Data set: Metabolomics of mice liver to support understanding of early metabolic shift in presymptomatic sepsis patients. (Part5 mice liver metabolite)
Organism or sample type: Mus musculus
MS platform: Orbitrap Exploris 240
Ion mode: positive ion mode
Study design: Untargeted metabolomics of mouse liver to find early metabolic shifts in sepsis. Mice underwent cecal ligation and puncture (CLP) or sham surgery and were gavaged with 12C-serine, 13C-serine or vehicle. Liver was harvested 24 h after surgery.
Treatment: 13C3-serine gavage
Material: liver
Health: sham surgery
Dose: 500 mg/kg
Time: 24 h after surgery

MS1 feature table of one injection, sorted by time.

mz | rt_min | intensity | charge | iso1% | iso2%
482.405 | 11.94 | 7.9e5 | 1 | 28 | -
642.479 | 11.96 | 2.4e5 | 1 | 38 | -
438.379 | 11.99 | 6.1e5 | - | - | -
300.290 | 11.99 | 4.1e5 | 1 | 21 | -
388.394 | 12.00 | 2.4e5 | - | - | -
598.453 | 12.01 | 3.1e5 | 1 | 35 | -
533.280 | 12.01 | 1.6e5 | - | - | -
481.818 | 12.03 | 6.0e5 | - | - | -
521.773 | 12.03 | 5.6e5 | - | - | -
308.899 | 12.03 | 4.9e5 | - | - | -
149.961 | 12.03 | 2.9e5 | - | - | -
719.703 | 12.03 | 1.7e5 | - | - | -
181.987 | 12.03 | 1.6e5 | - | - | -
507.794 | 12.07 | 6.4e5 | - | - | -
294.920 | 12.10 | 9.2e5 | - | - | -
554.428 | 12.11 | 3.0e5 | - | - | -
510.400 | 12.14 | 3.0e5 | 1 | 29 | -
278.245 | 12.18 | 8.0e5 | 1 | 20 | -
466.374 | 12.20 | 2.2e5 | 1 | 28 | -
658.510 | 12.20 | 2.0e5 | 1 | 38 | -
344.316 | 12.21 | 1.7e5 | - | - | -
614.484 | 12.22 | 2.4e5 | 1 | 36 | -
297.279 | 12.27 | 1.7e5 | - | - | -
570.458 | 12.29 | 3.0e5 | 1 | 28 | -
642.479 | 12.32 | 2.0e5 | 1 | 37 | -
526.431 | 12.33 | 3.0e5 | 1 | 34 | -
479.371 | 12.36 | 3.4e5 | - | - | -
482.405 | 12.36 | 3.2e5 | - | - | -
598.453 | 12.36 | 2.7e5 | 1 | 33 | -
313.274 | 12.40 | 7.7e5 | 1 | 18 | -
385.379 | 12.40 | 2.1e5 | - | - | -
353.266 | 12.41 | 1.9e6 | 1 | 22 | -
331.284 | 12.41 | 7.7e5 | 1 | 18 | -
438.379 | 12.41 | 2.9e5 | - | - | -
289.274 | 12.41 | 2.6e5 | - | - | -
439.379 | 12.41 | 2.3e5 | - | - | -
369.240 | 12.41 | 1.7e5 | - | - | -
394.353 | 12.42 | 2.1e5 | - | - | -
427.303 | 12.43 | 2.3e5 | - | - | -
554.428 | 12.44 | 2.3e5 | 1 | 34 | -
333.300 | 12.46 | 2.6e5 | - | - | -
350.327 | 12.46 | 1.9e5 | - | - | -
348.275 | 12.47 | 2.2e5 | - | - | -
537.536 | 12.58 | 1.8e5 | - | - | -
672.526 | 12.67 | 2.0e5 | 1 | 43 | -
628.499 | 12.70 | 3.0e5 | 1 | 39 | -
584.473 | 12.77 | 3.5e5 | 1 | 45 | -
540.447 | 12.82 | 4.4e5 | 1 | 32 | -
496.421 | 12.87 | 4.4e5 | 1 | 37 | -
282.279 | 12.92 | 1.1e6 | 1 | 20 | -
452.395 | 12.92 | 3.7e5 | 1 | 27 | -
304.261 | 12.92 | 2.8e5 | - | - | -
806.569 | 12.97 | 3.0e5 | - | - | -
393.278 | 12.99 | 2.1e5 | - | - | -
379.262 | 13.00 | 3.2e5 | - | - | -
257.247 | 13.00 | 1.9e5 | - | - | -
683.543 | 13.01 | 1.8e6 | 1 | 46 | 9
357.280 | 13.01 | 2.9e5 | - | - | -
388.323 | 13.01 | 2.4e5 | - | - | -
239.237 | 13.02 | 7.5e5 | 1 | 16 | -
374.307 | 13.02 | 5.2e5 | 1 | 22 | -
362.326 | 13.03 | 8.5e5 | 1 | 24 | -
807.573 | 13.04 | 2.0e5 | 1 | 53 | -
294.920 | 13.08 | 3.8e5 | - | - | -
471.795 | 13.08 | 1.8e5 | - | - | -
521.772 | 13.08 | 1.8e5 | - | - | -
74.096 | 13.17 | 9.1e5 | - | - | -
628.499 | 13.20 | 2.1e5 | 1 | 34 | -
584.473 | 13.23 | 2.5e5 | - | - | -
452.395 | 13.23 | 2.0e5 | - | - | -
540.447 | 13.33 | 2.7e5 | 1 | 35 | -
346.274 | 13.37 | 9.4e5 | 1 | 25 | -
496.421 | 13.38 | 2.8e5 | - | - | -
452.395 | 13.42 | 2.1e5 | 1 | 34 | -
427.391 | 13.52 | 1.7e5 | - | - | -
470.812 | 13.60 | 1.8e6 | - | - | -
483.816 | 13.60 | 1.8e6 | - | - | -
507.793 | 13.60 | 1.0e6 | - | - | -
521.773 | 13.60 | 7.5e5 | - | - | -
294.920 | 13.60 | 4.6e5 | - | - | -
481.818 | 13.60 | 3.3e5 | - | - | -
507.793 | 13.76 | 1.2e6 | - | - | -
521.773 | 13.76 | 9.8e5 | - | - | -
469.800 | 13.76 | 5.9e5 | - | - | -
481.818 | 13.76 | 3.1e5 | - | - | -
366.373 | 13.76 | 2.7e5 | 1 | 25 | -
294.920 | 13.77 | 1.2e6 | - | - | -
502.838 | 13.77 | 2.6e5 | - | - | -
628.499 | 13.77 | 1.9e5 | 1 | 42 | -
584.473 | 13.85 | 2.2e5 | - | - | -
540.447 | 13.90 | 2.5e5 | 1 | 35 | -
496.421 | 13.97 | 3.0e5 | 1 | 27 | -
469.799 | 13.99 | 1.5e6 | - | - | -
507.793 | 13.99 | 8.3e5 | - | - | -
502.838 | 13.99 | 6.9e5 | - | - | -
481.818 | 13.99 | 6.9e5 | - | - | -
521.773 | 13.99 | 6.4e5 | - | - | -
308.899 | 13.99 | 6.2e5 | - | - | -
649.303 | 13.99 | 4.4e5 | 1 | 28 | -
149.961 | 13.99 | 3.4e5 | - | - | -
632.277 | 13.99 | 2.7e5 | - | - | -
642.568 | 13.99 | 2.5e5 | - | - | -
665.460 | 13.99 | 2.4e5 | - | - | -
181.987 | 13.99 | 1.8e5 | - | - | -
452.395 | 14.04 | 2.8e5 | - | - | -
507.793 | 14.05 | 4.0e5 | - | - | -
303.289 | 14.07 | 2.6e5 | - | - | -
408.368 | 14.07 | 2.4e5 | - | - | -
503.822 | 14.08 | 9.1e5 | - | - | -
471.795 | 14.08 | 4.7e5 | - | - | -
503.822 | 14.14 | 1.1e6 | - | - | -
507.793 | 14.14 | 4.4e5 | - | - | -
364.342 | 14.14 | 1.7e5 | - | - | -
297.279 | 14.14 | 1.6e5 | - | - | -
654.259 | 14.16 | 5.6e5 | 1 | 30 | -
483.816 | 14.18 | 1.2e6 | - | - | -
507.793 | 14.18 | 6.9e5 | - | - | -
521.773 | 14.18 | 6.1e5 | - | - | -
294.920 | 14.18 | 3.8e5 | - | - | -
502.839 | 14.18 | 1.9e5 | - | - | -
670.233 | 14.20 | 2.4e5 | - | - | -
503.822 | 14.30 | 1.5e6 | - | - | -
471.796 | 14.30 | 9.5e5 | - | - | -
294.920 | 14.30 | 7.1e5 | - | - | -
470.812 | 14.30 | 6.3e5 | - | - | -
507.793 | 14.30 | 5.6e5 | - | - | -
521.773 | 14.30 | 4.3e5 | - | - | -
469.799 | 14.30 | 2.1e5 | - | - | -
503.822 | 14.43 | 1.0e6 | - | - | -
471.796 | 14.43 | 6.1e5 | - | - | -
294.920 | 14.43 | 4.4e5 | - | - | -
470.812 | 14.43 | 4.2e5 | - | - | -
507.793 | 14.43 | 4.1e5 | - | - | -
356.279 | 14.48 | 1.7e5 | - | - | -
471.795 | 14.75 | 1.4e6 | - | - | -
294.920 | 14.75 | 9.5e5 | - | - | -
470.812 | 14.75 | 9.3e5 | - | - | -
507.793 | 14.75 | 5.3e5 | - | - | -
521.773 | 14.75 | 4.4e5 | - | - | -
181.987 | 14.75 | 2.0e5 | - | - | -
148.977 | 14.75 | 2.0e5 | - | - | -
412.378 | 14.84 | 3.0e5 | - | - | -
362.298 | 14.91 | 4.0e5 | - | - | -
629.195 | 14.91 | 1.8e5 | 1 | 57 | -
628.195 | 14.92 | 2.7e5 | - | - | -
